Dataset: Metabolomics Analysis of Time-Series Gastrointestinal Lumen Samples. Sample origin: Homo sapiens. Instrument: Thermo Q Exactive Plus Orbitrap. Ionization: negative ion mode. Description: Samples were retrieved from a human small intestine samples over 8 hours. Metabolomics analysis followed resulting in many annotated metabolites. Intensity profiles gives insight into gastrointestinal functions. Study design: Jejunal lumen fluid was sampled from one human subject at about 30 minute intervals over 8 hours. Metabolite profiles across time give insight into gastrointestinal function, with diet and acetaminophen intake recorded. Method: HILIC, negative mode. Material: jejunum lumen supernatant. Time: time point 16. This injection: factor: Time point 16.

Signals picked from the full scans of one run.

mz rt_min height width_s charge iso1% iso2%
559.329 5.65 4.6e5 3 1 20 -
61.926 5.65 3.7e5 3 - - -
61.816 5.65 3.5e5 2 - - -
139.082 5.65 3.5e5 3 - - -
139.086 5.65 1.7e5 3 - - -
556.087 5.65 1.2e5 3 1 33 -
139.333 5.65 1.1e5 3 - - -
423.285 5.66 1.6e5 2 - - -
526.313 5.66 1.1e5 2 1 33 -
647.378 5.67 3.7e5 2 1 48 13
69.903 5.67 2.6e5 2 - - -
111.030 5.67 2.0e5 1 - - -
69.904 5.67 1.5e5 2 - - -
504.269 5.67 9.5e4 2 2 60 -
169.832 5.67 9.3e4 4 - - -
70.028 5.67 8.1e4 2 - - -
471.201 5.67 7.7e4 2 - - -
324.022 5.67 1.5e5 2 - - -
316.996 5.67 1.3e5 3 - - -
313.607 5.67 9.6e4 3 - - -
167.835 5.67 7.8e4 3 - - -
452.277 5.68 9.2e4 2 - - -
529.300 5.69 4.4e5 2 1 27 6
279.020 5.69 1.1e5 3 - - -
339.092 5.69 1.1e5 4 - - -
365.108 5.69 9.1e4 3 - - -
252.572 5.70 2.8e5 2 2 32 -
474.261 5.70 2.5e5 2 1 26 -
61.987 5.70 1.9e5 2 - - -
512.298 5.70 1.7e5 2 1 25 -
506.151 5.70 1.6e5 2 - - -
232.058 5.70 1.2e5 3 2 26 -
524.267 5.70 1.1e5 2 - - -
140.984 5.70 7.5e4 4 - - -
278.605 5.71 1.8e5 5 2 30 -
313.131 5.71 1.3e5 3 1 20 35
310.115 5.71 9.3e4 3 - - -
447.238 5.71 1.0e5 3 1 24 -
595.384 5.71 8.9e4 2 1 36 -
89.023 5.72 5.6e5 6 - - -
201.025 5.72 1.1e5 6 - - -
111.030 5.72 5.0e5 2 - - -
245.564 5.73 1.4e5 2 2 21 -
115.013 5.73 9.3e4 6 - - -
527.285 5.73 8.5e4 4 1 28 -
492.135 5.73 7.9e4 2 1 23 -
61.591 5.74 1.6e5 2 - - -
416.246 5.74 8.9e4 3 1 30 -
194.044 5.75 5.7e5 4 1 10 -
241.118 5.75 5.4e5 4 1 11 -
151.025 5.75 3.0e5 1 1 9 -
111.030 5.76 5.5e5 2 1 4 -
297.118 5.76 5.1e5 3 1 12 -
287.089 5.76 2.3e5 3 1 11 39
647.379 5.76 1.1e5 3 1 32 -
158.019 5.76 9.3e4 6 - - -
151.025 5.77 4.7e5 2 1 6 -
61.987 5.77 1.9e5 12 - - -
572.325 5.77 1.3e5 3 1 38 -
115.919 5.77 1.6e5 40 - - -
236.055 5.77 1.2e5 8 - - -
313.131 5.78 1.8e5 2 1 20 29
129.018 5.78 1.1e5 5 - - -
257.066 5.78 9.4e4 4 - - -
591.352 5.78 1.6e5 2 1 39 -
551.321 5.78 9.2e4 2 1 35 -
553.228 5.78 8.3e4 2 1 37 -
611.369 5.78 8.3e4 2 1 40 -
464.300 5.79 4.3e5 3 - - -
331.012 5.79 1.6e5 3 1 16 -
160.840 5.80 3.5e5 2 - - -
255.821 5.80 1.2e5 2 - - -
482.292 5.80 5.3e5 2 1 32 -
100.932 5.80 3.5e5 11 - - -
162.838 5.80 3.2e5 2 - - -
62.472 5.80 2.7e5 2 - - -
307.626 5.80 2.6e5 2 2 36 -
301.626 5.80 2.5e5 2 2 33 -
70.155 5.80 2.5e5 2 - - -
607.310 5.80 2.2e5 2 1 27 -
197.807 5.80 1.9e5 2 - - -
339.092 5.80 1.8e5 4 1 13 -
70.156 5.80 1.6e5 2 - - -
606.288 5.80 1.5e5 2 - - -
195.810 5.80 1.4e5 2 - - -
505.278 5.80 1.4e5 2 2 50 -
257.818 5.80 1.2e5 2 - - -
164.835 5.80 1.1e5 2 - - -
134.893 5.80 1.1e5 2 - - -
577.261 5.80 1.1e5 2 - - -
169.832 5.80 8.8e4 2 - - -
199.804 5.80 8.4e4 2 - - -
140.562 5.80 8.1e4 2 - - -
70.280 5.80 8.0e4 2 - - -
167.835 5.80 7.9e4 2 - - -
62.473 5.80 7.6e4 2 - - -
293.087 5.81 4.8e5 3 1 12 -
584.232 5.81 3.8e5 2 1 27 -
560.234 5.81 3.4e5 2 1 29 -
114.029 5.81 2.9e5 3 - - -
